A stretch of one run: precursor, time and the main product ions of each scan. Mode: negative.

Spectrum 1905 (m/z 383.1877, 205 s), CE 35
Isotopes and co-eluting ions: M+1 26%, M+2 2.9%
[383.188 100]
[116.928 36]
[99.925 10]
[100.933 7]
[115.920 5]
[84.938 4]
[339.198 3]
[371.187 2]
[353.177 1]
[253.252 1]
[321.187 1]
[204.223 1]

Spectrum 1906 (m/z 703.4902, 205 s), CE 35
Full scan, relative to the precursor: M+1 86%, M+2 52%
[255.233 100]
[703.495 21]
[327.217 13]
[209.118 9]
[608.469 8]
[246.749 8]
[190.037 8]
[451.241 7]
[381.913 7]
[116.835 7]

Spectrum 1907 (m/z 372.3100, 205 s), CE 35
[248.958 100]
[67.043 100]
[81.101 94]
[280.127 89]

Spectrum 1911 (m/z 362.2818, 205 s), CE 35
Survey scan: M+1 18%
[61.988 100]
[232.203 53]
[75.952 46]
[109.050 45]

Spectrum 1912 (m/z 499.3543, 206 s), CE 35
[496.259 100]
[332.404 95]
[294.980 91]
[167.803 88]
[159.124 87]
[158.978 85]
[76.949 83]
[75.028 82]
[209.979 82]

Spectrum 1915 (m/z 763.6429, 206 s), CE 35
[627.518 100]
[419.351 87]
[717.568 45]
[341.304 44]
[137.060 25]
[193.086 16]
[255.231 12]
[574.257 11]
[274.717 11]
[681.120 11]
[370.662 11]
[202.128 9]
[113.024 9]
[155.071 9]
[97.066 8]
[166.908 8]
[119.092 7]
[108.129 7]
[97.046 6]
[112.928 6]
[94.116 5]

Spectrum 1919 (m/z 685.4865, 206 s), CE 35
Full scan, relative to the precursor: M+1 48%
[255.231 100]
[155.107 28]
[209.117 23]
[413.219 12]
[327.215 9]
[507.321 7]
[639.419 7]
[309.204 5]
[621.467 4]
[103.059 4]
[248.798 4]
[213.120 4]
[165.114 4]

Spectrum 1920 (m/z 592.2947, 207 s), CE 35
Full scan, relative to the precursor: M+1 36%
[592.295 100]
[251.998 39]
[548.301 35]
[77.012 29]
[140.127 28]
[112.912 28]
[113.014 28]
[196.933 26]
[226.019 25]
[157.910 25]
[117.052 25]

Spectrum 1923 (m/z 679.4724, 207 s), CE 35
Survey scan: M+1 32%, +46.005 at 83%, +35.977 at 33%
[525.533 100]
[420.767 100]
[373.849 98]
[354.244 94]
[272.880 85]
[87.976 83]

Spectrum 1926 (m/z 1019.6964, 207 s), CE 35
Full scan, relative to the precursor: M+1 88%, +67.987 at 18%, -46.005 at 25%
[741.928 100]
[779.256 96]
[341.730 94]
[656.093 87]
[240.819 72]
[291.083 72]
[152.950 70]
[143.930 62]
[110.096 58]
[129.946 57]
[134.137 52]
[102.054 51]
[107.974 42]

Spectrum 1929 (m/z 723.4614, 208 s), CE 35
[125.097 100]
[187.098 76]
[255.233 49]
[261.134 42]
[622.803 40]
[99.009 40]
[603.016 36]
[243.123 36]
[266.057 35]
[200.153 35]
[312.377 34]
[149.013 34]
[464.274 34]

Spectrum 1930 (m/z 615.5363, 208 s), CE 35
[283.263 100]
[345.183 9]
[414.744 9]
[421.914 9]
[159.124 8]
[204.005 8]
[227.842 8]
[88.975 7]

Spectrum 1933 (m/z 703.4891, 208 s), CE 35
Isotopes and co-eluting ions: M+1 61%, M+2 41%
[255.233 100]
[703.492 60]
[283.263 24]
[264.850 22]
[184.785 21]
[152.868 20]
[173.078 20]
[160.209 19]
[146.961 19]
[260.060 18]
[124.958 18]
[130.055 18]

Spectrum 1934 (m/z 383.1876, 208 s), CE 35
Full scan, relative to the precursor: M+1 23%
[383.187 100]
[116.928 42]
[99.925 11]
[100.933 7]
[84.938 5]
[115.920 3]
[371.190 3]
[339.198 3]
[219.812 3]
[76.052 3]
[188.080 2]
[148.173 2]
[262.261 2]
[119.152 2]
[326.188 2]
[336.156 2]

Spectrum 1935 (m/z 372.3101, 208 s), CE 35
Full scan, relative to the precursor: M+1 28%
[361.709 100]
[184.179 89]
[129.149 88]
[97.916 84]
[90.073 83]

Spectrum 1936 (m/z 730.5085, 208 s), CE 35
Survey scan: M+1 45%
[462.288 100]
[552.339 99]
[165.041 86]
[684.437 86]
[594.385 54]
[281.249 47]
[282.252 30]
[158.975 27]
[91.022 23]
[223.028 22]
[149.010 19]
[375.239 17]
[100.933 16]
[239.059 15]
[382.880 12]
[506.096 12]
[355.680 10]
[232.128 10]

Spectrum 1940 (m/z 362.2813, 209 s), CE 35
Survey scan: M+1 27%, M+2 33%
[61.988 100]
[182.777 76]
[188.889 71]
[84.978 70]
[65.980 69]

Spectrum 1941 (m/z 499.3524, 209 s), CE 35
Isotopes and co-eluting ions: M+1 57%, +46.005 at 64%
[469.906 100]
[176.947 91]
[75.040 91]
[79.891 89]
[159.077 87]
[100.004 87]
[351.415 83]
[338.929 80]

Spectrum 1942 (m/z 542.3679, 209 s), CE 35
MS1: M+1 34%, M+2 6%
[408.317 100]
[326.105 48]
[299.715 44]
[167.887 43]

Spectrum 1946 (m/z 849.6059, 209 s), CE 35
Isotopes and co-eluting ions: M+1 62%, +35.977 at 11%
[849.607 100]
[831.596 78]
[255.232 64]
[281.247 27]
[197.117 21]
[593.368 19]
[293.211 19]
[295.226 19]
[803.568 12]
[112.985 11]
[179.107 11]
[555.382 11]
[155.107 10]
[181.122 9]
[297.242 8]
[125.096 8]
[627.116 8]
[225.112 7]
[151.112 7]
[755.388 7]
[433.292 6]
[280.197 6]
[170.205 6]
[281.169 6]
[241.107 6]
[158.975 5]
[100.933 5]

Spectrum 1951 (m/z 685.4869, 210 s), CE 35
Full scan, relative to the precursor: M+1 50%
[255.231 100]
[155.107 24]
[507.316 17]
[209.117 14]
[505.317 13]
[137.096 12]
[639.415 11]
[327.217 11]
[413.218 10]
[250.782 9]

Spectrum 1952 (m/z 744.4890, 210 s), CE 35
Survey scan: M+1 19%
[561.687 100]
[552.809 84]
[502.976 80]
[199.974 66]
[85.095 41]

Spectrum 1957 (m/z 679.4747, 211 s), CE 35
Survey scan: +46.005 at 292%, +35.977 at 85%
[542.843 100]
[349.681 87]
[268.937 82]
[86.044 78]

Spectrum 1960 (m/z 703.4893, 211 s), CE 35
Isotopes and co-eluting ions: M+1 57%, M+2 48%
[255.233 100]
[703.491 52]
[526.210 52]
[682.775 48]
[104.934 45]
[301.079 44]
[386.980 42]
[329.220 42]
[168.920 41]
[116.949 41]

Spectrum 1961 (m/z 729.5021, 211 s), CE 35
[165.041 100]
[223.029 30]
[281.249 28]
[149.010 23]
[91.022 21]
[239.060 13]
[93.001 4]
[443.079 3]
[207.042 3]
[124.969 3]
[297.047 3]
[515.449 3]
[290.891 3]
[676.047 3]
[157.079 3]
[400.377 3]
[118.986 2]

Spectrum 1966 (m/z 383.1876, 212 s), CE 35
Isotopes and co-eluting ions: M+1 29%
[383.188 100]
[116.928 59]
[344.116 24]
[343.411 22]
[86.108 20]

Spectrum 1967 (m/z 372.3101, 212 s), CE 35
[77.928 100]
[290.084 69]
[362.339 69]
[291.998 69]
[64.960 69]
[66.902 64]
[112.043 64]

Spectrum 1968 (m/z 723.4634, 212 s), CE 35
[125.097 100]
[187.098 49]
[255.233 49]
[593.280 44]
[383.947 44]
[281.248 43]
[106.882 41]

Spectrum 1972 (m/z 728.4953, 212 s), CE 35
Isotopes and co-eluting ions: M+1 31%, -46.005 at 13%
[281.249 100]
[282.252 32]
[386.723 23]
[710.397 22]
[682.507 20]
[242.082 20]

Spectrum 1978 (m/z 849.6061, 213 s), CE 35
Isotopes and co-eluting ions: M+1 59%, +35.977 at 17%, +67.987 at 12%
[849.615 100]
[831.596 56]
[255.232 53]
[295.227 23]
[281.247 18]
[293.209 17]
[225.112 11]
[297.241 11]
[555.387 10]
[197.117 10]
[112.985 9]
[390.291 8]
[531.621 8]
[524.686 8]
[158.975 8]
[181.123 7]
[238.737 7]
[260.755 7]
[216.249 7]
[150.037 6]
[108.876 6]
[90.907 4]

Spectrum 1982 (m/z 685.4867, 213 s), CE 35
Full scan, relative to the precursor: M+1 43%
[255.231 100]
[507.320 50]
[129.944 32]
[155.106 30]
[490.476 27]
[155.967 26]
[125.934 26]

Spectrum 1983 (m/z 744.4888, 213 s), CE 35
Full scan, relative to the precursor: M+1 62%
[482.984 100]
[270.075 87]
[497.003 82]
[308.124 79]
[517.193 74]
[285.318 73]
[179.790 71]
[134.060 59]
[125.940 54]
[106.054 54]
[99.885 43]

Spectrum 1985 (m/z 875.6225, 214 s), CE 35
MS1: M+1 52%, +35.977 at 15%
[875.621 100]
[281.247 68]
[857.610 54]
[295.227 33]
[197.117 22]
[225.112 16]
[179.106 14]
[548.174 14]
[255.232 12]
[504.654 12]
[167.795 12]
[707.272 12]
[243.122 12]
[181.122 12]
[272.849 11]
[227.089 10]
[257.749 10]
[263.917 10]
[195.788 9]
[115.987 7]
[95.119 5]
[98.134 5]

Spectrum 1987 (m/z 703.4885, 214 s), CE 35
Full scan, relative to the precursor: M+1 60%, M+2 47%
[255.232 100]
[259.322 51]
[232.267 45]
[365.184 44]

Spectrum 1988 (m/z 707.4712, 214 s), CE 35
[99.009 100]
[255.233 57]
[519.799 43]
[321.777 39]
[629.869 39]
[657.263 35]
[307.847 35]
[437.926 32]

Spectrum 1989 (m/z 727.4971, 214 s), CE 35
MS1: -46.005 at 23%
[281.249 100]
[112.986 22]
[541.772 15]
[213.113 13]
[563.397 13]
[325.203 13]
[460.498 13]
[555.344 13]
[510.242 11]
[589.848 11]
[439.093 11]
[584.023 11]
[579.942 11]
[118.961 10]

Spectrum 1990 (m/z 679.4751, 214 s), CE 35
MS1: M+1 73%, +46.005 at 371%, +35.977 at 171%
[86.900 100]
[358.914 93]
[148.927 87]
[143.026 84]

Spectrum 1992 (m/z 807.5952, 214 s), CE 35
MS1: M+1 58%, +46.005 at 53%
[807.595 100]
[255.232 20]
[155.107 11]
[629.522 8]
[295.226 8]
[171.101 7]
[761.614 7]
[199.096 5]
[569.368 5]
[629.327 5]
[709.794 5]
[670.106 4]
[339.083 4]
[170.074 4]
[111.081 4]
[297.242 4]
[306.012 4]
[310.133 4]
[259.945 3]
[100.932 3]
[125.096 3]
[153.091 3]
[212.174 3]
[141.071 3]
[138.110 3]
[107.050 3]
[99.853 2]
[102.098 2]

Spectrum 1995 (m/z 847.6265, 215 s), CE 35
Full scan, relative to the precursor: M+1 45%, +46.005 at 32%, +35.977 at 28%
[847.627 100]
[281.247 17]
[583.383 10]
[167.107 6]
[297.242 6]
[255.231 5]
[185.118 4]
[567.388 4]
[295.226 4]
[125.096 4]
[346.395 4]
[100.933 3]
[597.946 3]
[732.299 3]
[332.193 3]
[171.102 3]
[307.088 3]
[122.955 2]
[112.936 2]
[139.112 2]
[142.858 2]
[112.953 2]
[99.126 2]
[116.008 2]
[93.858 2]

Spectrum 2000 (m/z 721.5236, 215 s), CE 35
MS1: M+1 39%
[721.529 100]
[113.025 60]
[255.232 19]
[443.304 14]
[296.897 9]
[217.799 9]
[166.003 9]
[320.743 9]

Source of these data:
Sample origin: Homo sapiens
Acquired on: Obitrap ID-X Tribrid
Decomposition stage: Skeletonised
Method: HILIC, negative ESI, metabolomics
Material: tibial bone
Time: 872 days post-mortem
Clinical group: deceased body donor
Study: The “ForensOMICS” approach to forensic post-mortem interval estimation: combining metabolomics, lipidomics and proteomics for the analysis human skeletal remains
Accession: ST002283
